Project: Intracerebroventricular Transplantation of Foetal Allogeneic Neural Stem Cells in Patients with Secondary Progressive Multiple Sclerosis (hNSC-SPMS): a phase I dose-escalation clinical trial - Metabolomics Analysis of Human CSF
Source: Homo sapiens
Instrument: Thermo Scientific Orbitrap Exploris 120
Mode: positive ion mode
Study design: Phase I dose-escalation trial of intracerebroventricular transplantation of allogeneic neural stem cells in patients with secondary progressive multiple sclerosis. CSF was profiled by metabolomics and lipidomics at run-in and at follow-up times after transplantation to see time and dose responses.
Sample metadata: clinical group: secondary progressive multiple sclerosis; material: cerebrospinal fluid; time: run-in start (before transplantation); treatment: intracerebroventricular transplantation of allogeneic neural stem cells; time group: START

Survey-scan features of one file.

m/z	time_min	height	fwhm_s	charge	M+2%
112.1122	2.95	4.5e4	7	-	-
598.1478	2.95	4.1e4	2	-	-
609.8802	2.95	3.9e4	6	-	-
121.9663	2.96	2.7e5	7	-	-
871.1809	2.96	1.8e5	2	1	64
878.2843	2.96	1.6e5	2	1	52
744.8525	2.96	1.1e5	7	-	-
412.0934	2.96	6.9e4	7	-	-
184.9855	2.96	5.9e4	7	-	-
536.1660	2.96	4.0e4	6	-	-
123.9645	2.96	1.7e5	7	-	-
363.9298	2.96	9.4e4	8	-	-
376.3186	2.96	6.7e4	2	-	-
776.2325	2.96	6.3e4	4	1	-
489.1064	2.96	4.6e4	11	-	-
585.2052	2.96	4.1e4	4	-	-
472.9021	2.97	2.8e5	7	-	-
480.1573	2.97	2.3e5	7	-	-
840.1577	2.97	1.7e5	2	1	48
575.1057	2.97	1.7e5	5	1	37
912.1975	2.97	1.5e5	4	1	57
438.2876	2.97	7.4e4	2	-	-
511.1280	2.97	4.8e4	1	-	-
113.0711	2.97	4.6e5	1	-	-
124.0870	2.97	3.6e5	1	-	-
781.1883	2.97	1.6e5	5	1	-
83.0605	2.97	1.5e5	1	-	-
163.0978	2.97	1.3e5	4	-	-
487.1091	2.97	4.9e5	14	1	-
614.1430	2.97	3.1e5	2	1	30
597.1167	2.97	9.1e4	2	1	39
431.0681	2.97	4.1e4	3	-	-
413.0907	2.97	3.9e4	9	-	-
687.1667	2.98	1.2e5	1	1	42
589.4289	2.98	1.0e5	3	-	-
584.4740	2.98	6.6e4	4	1	-
707.1696	2.99	5.1e5	7	-	-
124.0870	2.99	3.5e5	1	-	-
83.0605	2.99	2.0e5	1	-	-
796.2047	2.99	1.2e5	4	1	25
182.9851	2.99	1.1e5	7	-	-
676.8647	2.99	9.8e4	7	-	-
304.8943	2.99	5.0e4	6	-	-
294.9390	2.99	7.0e5	9	-	-
799.1622	2.99	3.8e5	3	1	49
429.0888	2.99	3.4e5	1	1	20
540.8897	2.99	3.4e5	7	1	-
247.1666	2.99	3.3e5	7	1	-
608.8772	2.99	2.9e5	7	-	-
545.4028	2.99	2.7e5	2	1	-
420.8851	2.99	1.8e5	9	-	-
540.4475	2.99	1.5e5	3	1	-
794.2067	2.99	1.5e5	3	-	-
795.2058	2.99	1.5e5	4	-	-
174.1277	2.99	1.2e5	23	-	-
635.1484	2.99	1.1e5	7	1	-
154.9902	2.99	8.5e4	20	-	-
499.9050	2.99	7.3e4	8	1	-
357.0493	2.99	6.2e4	2	-	-
88.0758	2.99	5.4e4	22	-	-
482.1539	2.99	5.0e4	8	-	-
427.2205	2.99	4.8e4	16	-	-
822.2384	2.99	4.6e4	2	1	64
597.2018	2.99	4.5e4	2	1	-
760.5845	2.99	4.3e4	8	-	-
102.1279	3.00	2.6e5	26	-	-
447.0996	3.00	2.5e5	2	1	25
725.1228	3.00	2.1e5	2	1	54
135.0029	3.00	1.4e5	6	-	-
89.5068	3.00	1.3e5	22	-	-
170.0964	3.00	8.1e4	22	-	-
100.1123	3.00	5.3e4	21	-	-
427.2458	3.00	4.9e4	1	-	-
630.1932	3.00	3.9e4	6	-	-
629.1167	3.00	3.8e4	2	-	-
732.2248	3.00	2.5e5	2	1	38
731.1308	3.00	1.6e5	1	-	-
733.1289	3.00	7.7e4	1	-	-
145.9792	3.00	5.1e4	7	-	-
799.1179	3.00	4.9e4	1	1	57
765.5337	3.00	4.8e4	1	-	-
242.9255	3.00	4.1e4	8	-	-
141.9586	3.00	4.1e4	6	-	-
80.0495	3.01	5.7e5	22	-	-
501.3765	3.01	4.4e5	4	1	5
256.2635	3.01	1.0e5	2	-	-
105.9537	3.01	8.0e4	7	-	-
229.1410	3.01	4.9e4	22	-	-
628.1201	3.01	4.7e4	5	-	-
496.4211	3.01	1.5e5	4	1	-
721.5075	3.01	5.1e4	2	-	-
110.5219	3.01	4.2e4	4	-	-
702.2141	3.02	2.5e5	7	1	37
452.3948	3.02	1.5e5	2	1	-
614.1429	3.02	1.2e5	1	-	-
171.1492	3.02	6.1e4	14	-	-
790.2485	3.02	5.1e4	5	-	-
619.0985	3.02	4.0e5	2	1	35
708.1701	3.02	2.9e5	7	1	23
792.2277	3.02	8.3e4	2	-	-
245.2263	3.02	5.1e4	1	-	-
243.9417	3.02	3.8e4	8	-	-
85.0761	3.03	4.0e5	1	-	-
124.0870	3.03	3.4e5	1	-	-
797.1830	3.03	3.3e5	2	1	48
83.0605	3.03	2.3e5	1	-	-
408.3685	3.03	1.8e5	2	1	-
775.1567	3.03	1.8e5	3	1	43
685.1874	3.03	1.2e5	4	1	39
677.4815	3.03	9.8e4	1	1	-
101.0711	3.03	8.4e4	1	-	-
793.2277	3.03	7.1e4	2	1	27
672.5261	3.03	5.6e4	2	1	-
391.3419	3.03	3.8e4	2	-	-
695.0966	3.03	8.1e4	5	-	-
369.2976	3.04	5.9e5	2	1	-
455.3344	3.04	2.0e5	2	1	-
282.2792	3.04	4.4e4	2	-	-
364.3422	3.04	8.7e4	2	1	-
843.1561	3.04	5.0e4	4	-	-
633.4552	3.05	1.5e5	2	1	-
628.4997	3.05	5.3e4	2	-	-
861.0738	3.05	1.3e5	2	1	42
929.0613	3.05	5.5e4	2	-	-
325.2714	3.05	5.4e4	5	-	-
114.0735	3.06	6.5e5	2	1	4
523.0976	3.06	6.0e5	2	1	25
725.0994	3.06	4.6e5	2	1	35
83.0605	3.06	2.5e5	1	-	-
639.1015	3.06	2.0e5	2	1	25
579.1061	3.06	1.6e5	4	1	38
613.1479	3.06	1.5e5	2	-	-
563.0745	3.06	1.2e5	2	1	30
618.1533	3.06	1.1e5	2	1	36
128.1183	3.06	9.6e4	2	-	-
546.1138	3.06	8.3e4	2	1	29
475.0035	3.06	8.0e4	2	1	-
507.0662	3.06	7.3e4	1	-	-
793.0865	3.06	6.9e4	2	1	34
375.0635	3.06	6.2e4	2	2	-
693.0884	3.06	5.1e4	1	-	-
651.1043	3.06	4.3e4	2	1	45
711.1282	3.06	4.1e5	1	1	39
845.1134	3.06	2.4e5	4	1	61
589.4291	3.06	2.1e5	2	1	-
840.1578	3.06	1.5e5	4	1	58
567.0609	3.06	6.9e4	2	1	20
729.1226	3.06	4.1e4	2	-	-
764.1599	3.06	1.5e5	1	1	44
706.1725	3.06	1.2e5	2	-	-
573.1473	3.06	9.1e4	2	1	30
769.1147	3.06	7.9e4	2	1	44
568.1916	3.06	5.0e4	2	1	-
584.4735	3.07	5.6e4	1	-	-
671.2208	3.07	4.9e4	1	-	-
644.1901	3.07	6.3e5	1	1	33
672.2216	3.07	7.3e4	1	1	-
665.1193	3.07	4.3e4	1	-	-
110.5218	3.07	3.9e4	2	-	-
545.4028	3.08	2.0e5	2	1	-
540.4475	3.08	8.8e4	1	1	-
141.1023	3.08	6.2e4	12	-	-
905.0799	3.08	5.9e4	2	1	63
906.8264	3.08	5.9e4	5	-	-
745.1544	3.09	3.0e5	3	1	47
98.5122	3.09	1.8e5	22	-	-
835.1237	3.09	1.4e5	2	1	52
762.1810	3.09	6.5e4	3	1	55
723.3609	3.09	5.0e4	4	-	-
724.3626	3.09	4.0e4	4	-	-
799.1624	3.09	6.1e5	3	1	50
294.9390	3.09	6.1e5	12	-	-
794.2071	3.09	2.5e5	3	1	50
695.0966	3.09	1.6e5	2	1	35
352.8976	3.09	1.2e5	12	-	-
727.1435	3.09	8.4e4	3	1	49
744.8524	3.09	7.6e4	5	-	-
213.1418	3.09	6.4e4	16	-	-
105.9537	3.09	5.2e4	4	-	-
614.1431	3.10	3.1e5	2	1	34
501.3765	3.10	2.5e5	2	1	-
83.0604	3.10	8.4e4	2	-	-
496.4210	3.10	6.3e4	2	1	-
692.8351	3.10	5.9e4	5	-	-
690.1414	3.10	4.6e4	2	1	49
880.8272	3.10	4.2e4	5	-	-
783.1674	3.10	3.6e5	3	1	47
216.9227	3.10	2.4e5	13	-	-
778.2119	3.10	9.4e4	3	1	61
743.1751	3.10	5.4e4	2	1	41
822.2388	3.10	3.8e4	3	1	-
387.1326	3.11	2.7e5	1	1	15
369.1220	3.11	9.9e4	1	-	-
653.1250	3.11	4.6e4	2	1	35
457.3502	3.11	2.9e5	2	1	-
452.3948	3.11	4.0e4	2	-	-
110.0202	3.11	5.0e5	22	-	-
110.5219	3.11	4.4e4	8	-	-
503.1223	3.12	2.3e5	2	1	-
515.1025	3.12	2.1e5	2	1	24
